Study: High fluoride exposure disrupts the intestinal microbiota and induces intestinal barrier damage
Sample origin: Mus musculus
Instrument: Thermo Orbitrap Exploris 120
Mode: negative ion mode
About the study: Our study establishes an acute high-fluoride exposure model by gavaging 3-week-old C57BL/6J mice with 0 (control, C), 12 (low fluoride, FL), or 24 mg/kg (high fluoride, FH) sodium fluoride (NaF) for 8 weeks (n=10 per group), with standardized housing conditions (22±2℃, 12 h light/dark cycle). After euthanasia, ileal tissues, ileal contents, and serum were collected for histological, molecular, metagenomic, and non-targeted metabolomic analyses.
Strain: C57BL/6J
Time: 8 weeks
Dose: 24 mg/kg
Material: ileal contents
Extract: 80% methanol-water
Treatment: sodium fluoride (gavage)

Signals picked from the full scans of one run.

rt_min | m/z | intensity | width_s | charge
6.79 | 381.1937 | 2.9e6 | 6 | -
6.79 | 526.2258 | 1.2e6 | 7 | 1
6.79 | 609.2762 | 1.0e6 | 5 | -
6.79 | 846.5541 | 9.8e5 | 6 | 1
6.79 | 440.0734 | 9.5e5 | 4 | -
6.79 | 442.0706 | 7.6e5 | 4 | -
6.79 | 732.5626 | 6.1e5 | 5 | 1
6.79 | 427.2151 | 5.4e5 | 2 | -
6.79 | 386.1923 | 4.6e5 | 4 | -
6.79 | 573.4517 | 1.5e6 | 4 | -
6.79 | 863.6648 | 7.9e5 | 4 | -
6.79 | 648.5200 | 6.5e5 | 2 | -
6.79 | 646.4263 | 6.2e5 | 3 | -
6.79 | 86.5082 | 4.6e5 | 3 | -
6.79 | 386.2726 | 4.3e5 | 1 | -
6.80 | 397.3678 | 3.9e6 | 3 | 1
6.80 | 271.2272 | 3.5e6 | 3 | -
6.80 | 571.2570 | 3.4e6 | 2 | 1
6.80 | 392.3158 | 3.0e6 | 3 | -
6.80 | 467.3280 | 2.5e6 | 2 | 1
6.80 | 591.4619 | 2.3e6 | 3 | 1
6.80 | 230.0527 | 1.6e6 | 4 | -
6.80 | 459.3315 | 1.5e6 | 2 | 1
6.80 | 715.5137 | 1.4e6 | 6 | 1
6.80 | 630.5092 | 1.3e6 | 3 | 1
6.80 | 619.4204 | 1.3e6 | 4 | 1
6.80 | 642.3951 | 1.1e6 | 3 | 1
6.80 | 427.3781 | 1.0e6 | 3 | -
6.80 | 446.3273 | 1.0e6 | 2 | -
6.80 | 267.1432 | 9.2e5 | 4 | -
6.80 | 321.2193 | 8.6e5 | 6 | -
6.80 | 419.2557 | 7.2e5 | 3 | 1
6.80 | 485.3267 | 6.6e5 | 2 | -
6.80 | 83.9311 | 5.7e5 | 8 | -
6.80 | 567.2521 | 5.6e5 | 3 | -
6.80 | 630.4768 | 4.9e5 | 4 | -
6.80 | 229.9369 | 4.4e5 | 3 | -
6.80 | 378.3002 | 4.3e5 | 3 | -
6.80 | 118.9266 | 3.9e6 | 5 | -
6.80 | 99.9256 | 2.0e6 | 7 | -
6.80 | 194.9055 | 2.0e6 | 3 | -
6.80 | 889.6792 | 2.0e6 | 7 | 1
6.80 | 411.3833 | 1.6e6 | 3 | -
6.80 | 398.1311 | 1.6e6 | 3 | 1
6.80 | 113.9260 | 1.5e6 | 7 | -
6.80 | 402.2311 | 1.5e6 | 4 | -
6.80 | 483.2767 | 1.4e6 | 4 | -
6.80 | 187.9414 | 1.3e6 | 3 | -
6.80 | 672.5776 | 1.1e6 | 3 | 1
6.80 | 497.2925 | 1.0e6 | 4 | 1
6.80 | 133.9233 | 1.0e6 | 7 | -
6.80 | 576.2024 | 9.9e5 | 5 | -
6.80 | 467.1685 | 9.0e5 | 3 | -
6.80 | 413.3626 | 9.0e5 | 3 | -
6.80 | 714.5063 | 8.7e5 | 4 | -
6.80 | 479.2776 | 8.5e5 | 4 | -
6.80 | 450.3004 | 7.8e5 | 3 | -
6.80 | 566.4779 | 7.6e5 | 3 | 1
6.80 | 144.0412 | 7.6e5 | 3 | -
6.80 | 714.6242 | 6.5e5 | 3 | 1
6.80 | 447.3307 | 6.0e5 | 1 | -
6.80 | 303.2325 | 5.6e5 | 3 | -
6.80 | 568.3306 | 5.5e5 | 3 | -
6.80 | 655.1965 | 5.1e5 | 4 | -
6.80 | 490.3562 | 4.8e5 | 4 | -
6.80 | 293.1757 | 4.7e5 | 4 | -
6.80 | 874.6978 | 4.6e5 | 4 | 1
6.80 | 512.2683 | 4.6e5 | 6 | -
6.80 | 203.9363 | 4.6e5 | 3 | -
6.80 | 423.3258 | 4.3e5 | 4 | -
6.81 | 700.6083 | 3.6e6 | 4 | 1
6.81 | 217.8534 | 3.3e6 | 2 | -
6.81 | 559.4722 | 2.9e6 | 2 | 1
6.81 | 414.3006 | 2.5e6 | 3 | 1
6.81 | 382.1608 | 1.9e6 | 3 | -
6.81 | 846.6656 | 1.6e6 | 7 | 1
6.81 | 214.8589 | 1.6e6 | 2 | -
6.81 | 865.5007 | 1.6e6 | 6 | 1
6.81 | 557.4565 | 1.4e6 | 4 | 1
6.81 | 479.0826 | 1.3e6 | 2 | -
6.81 | 463.2881 | 1.1e6 | 3 | -
6.81 | 84.9385 | 1.1e6 | 7 | -
6.81 | 218.8519 | 8.9e5 | 2 | -
6.81 | 311.2010 | 8.8e5 | 3 | -
6.81 | 513.2881 | 7.8e5 | 4 | -
6.81 | 480.0836 | 7.1e5 | 2 | -
6.81 | 433.2355 | 6.7e5 | 2 | -
6.81 | 458.2939 | 5.6e5 | 3 | -
6.81 | 453.2843 | 5.6e5 | 5 | -
6.81 | 94.7902 | 5.4e5 | 3 | -
6.81 | 736.5182 | 4.8e5 | 5 | -
6.81 | 680.6203 | 4.3e5 | 3 | -
6.81 | 266.1508 | 2.8e6 | 4 | 1
6.81 | 112.9854 | 2.5e6 | 23 | -
6.81 | 187.0469 | 1.5e6 | 4 | -
6.81 | 325.2377 | 1.5e6 | 2 | 1
6.81 | 602.4814 | 1.3e6 | 3 | 1
6.81 | 514.2833 | 1.2e6 | 7 | 1
6.81 | 563.5032 | 1.1e6 | 2 | 1
6.81 | 283.2637 | 8.6e5 | 3 | -
